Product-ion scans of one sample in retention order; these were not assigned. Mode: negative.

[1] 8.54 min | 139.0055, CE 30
strong (>30%): 96.959
medium (5-30%): 82.512 98.403 103.270 105.617 139.006

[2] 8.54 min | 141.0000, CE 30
strong (>30%): 71.898 78.021 79.915 83.065 85.113 86.057 86.980 97.132 98.094 106.100 117.852 122.914 134.980

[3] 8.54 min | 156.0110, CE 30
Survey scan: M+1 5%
strong (>30%): 92.049 156.011
weak (<5%): 79.980

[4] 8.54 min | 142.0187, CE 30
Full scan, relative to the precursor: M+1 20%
strong (>30%): 72.804 74.590 105.271 112.100 118.533 125.165 129.500

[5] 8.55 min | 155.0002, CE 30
strong (>30%): 72.992
medium (5-30%): 103.073 139.967

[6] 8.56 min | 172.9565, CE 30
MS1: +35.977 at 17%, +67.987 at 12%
strong (>30%): 154.946
medium (5-30%): 172.956

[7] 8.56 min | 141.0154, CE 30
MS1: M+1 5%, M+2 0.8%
strong (>30%): 102.595 105.356 108.963 119.800

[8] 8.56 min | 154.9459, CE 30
strong (>30%): 154.946
medium (5-30%): 72.991
weak (<5%): 73.028 108.982 137.060 150.813

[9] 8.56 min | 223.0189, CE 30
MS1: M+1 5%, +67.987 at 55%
strong (>30%): 141.015
weak (<5%): 99.004

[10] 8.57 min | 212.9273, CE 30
strong (>30%): 147.100 149.115
medium (5-30%): 92.049 93.052 136.042 137.046 141.000 142.003 148.112 156.011 157.014

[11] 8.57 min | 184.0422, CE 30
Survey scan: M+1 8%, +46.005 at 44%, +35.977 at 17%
strong (>30%): 184.042
medium (5-30%): 166.032
weak (<5%): 76.968 94.979 150.808 182.026

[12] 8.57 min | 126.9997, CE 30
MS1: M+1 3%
strong (>30%): 77.695 78.818 95.521

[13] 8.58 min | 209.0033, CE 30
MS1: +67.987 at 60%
strong (>30%): 127.000
medium (5-30%): 141.015
weak (<5%): 166.983 203.256

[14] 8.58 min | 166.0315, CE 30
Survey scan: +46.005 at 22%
strong (>30%): 76.109 102.475 130.749 130.892

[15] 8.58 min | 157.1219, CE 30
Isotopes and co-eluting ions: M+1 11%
strong (>30%): 113.925 157.122
medium (5-30%): 75.007 98.938
weak (<5%): 89.023 93.052 113.096 114.932

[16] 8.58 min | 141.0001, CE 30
strong (>30%): 75.860 89.017

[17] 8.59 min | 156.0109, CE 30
strong (>30%): 92.049 156.011
weak (<5%): 78.972

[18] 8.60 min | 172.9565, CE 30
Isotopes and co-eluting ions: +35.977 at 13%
strong (>30%): 154.946
medium (5-30%): 172.956

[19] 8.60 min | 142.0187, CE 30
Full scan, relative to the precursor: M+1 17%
strong (>30%): 131.808 138.706

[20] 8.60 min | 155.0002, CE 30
strong (>30%): 72.991
medium (5-30%): 73.028 94.979 99.084

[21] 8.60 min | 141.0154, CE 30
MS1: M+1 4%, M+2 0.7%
strong (>30%): 75.446 100.598 122.159

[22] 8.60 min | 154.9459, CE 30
strong (>30%): 154.946
medium (5-30%): 72.991
weak (<5%): 73.028 76.969 98.936 101.010

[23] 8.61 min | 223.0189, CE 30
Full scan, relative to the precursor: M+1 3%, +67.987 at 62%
strong (>30%): 141.015
medium (5-30%): 99.005
weak (<5%): 141.051

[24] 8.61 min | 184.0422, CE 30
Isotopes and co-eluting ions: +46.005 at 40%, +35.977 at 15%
strong (>30%): 184.042
medium (5-30%): 76.968 166.032
weak (<5%): 72.902 94.979 182.025

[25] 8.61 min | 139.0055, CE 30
strong (>30%): 96.959 139.005
weak (<5%): 81.357 111.330 132.375

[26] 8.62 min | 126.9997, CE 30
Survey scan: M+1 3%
strong (>30%): 76.628 79.037 87.371

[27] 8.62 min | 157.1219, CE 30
strong (>30%): 113.925 157.122
medium (5-30%): 75.007 89.023 93.053 98.937
weak (<5%): 113.096

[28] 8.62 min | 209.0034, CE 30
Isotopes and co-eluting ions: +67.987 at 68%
strong (>30%): 127.000
medium (5-30%): 104.972 141.016 166.983 182.114
weak (<5%): 107.874

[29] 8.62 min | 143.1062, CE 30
strong (>30%): 143.106
medium (5-30%): 74.755 80.809 85.422

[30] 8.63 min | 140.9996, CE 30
strong (>30%): 70.097 76.109 78.929 79.047 81.867 81.884 85.117 92.060 107.060 117.836 119.002 126.830 137.953

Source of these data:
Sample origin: Homo sapiens
Acquired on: Thermo Q Exactive Plus Orbitrap
Preparation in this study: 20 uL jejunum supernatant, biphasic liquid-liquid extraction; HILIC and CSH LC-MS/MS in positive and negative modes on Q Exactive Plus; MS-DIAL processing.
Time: time point 9
Method: CSH, negative mode
Material: jejunum lumen supernatant
Run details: factor: Time point 9
Data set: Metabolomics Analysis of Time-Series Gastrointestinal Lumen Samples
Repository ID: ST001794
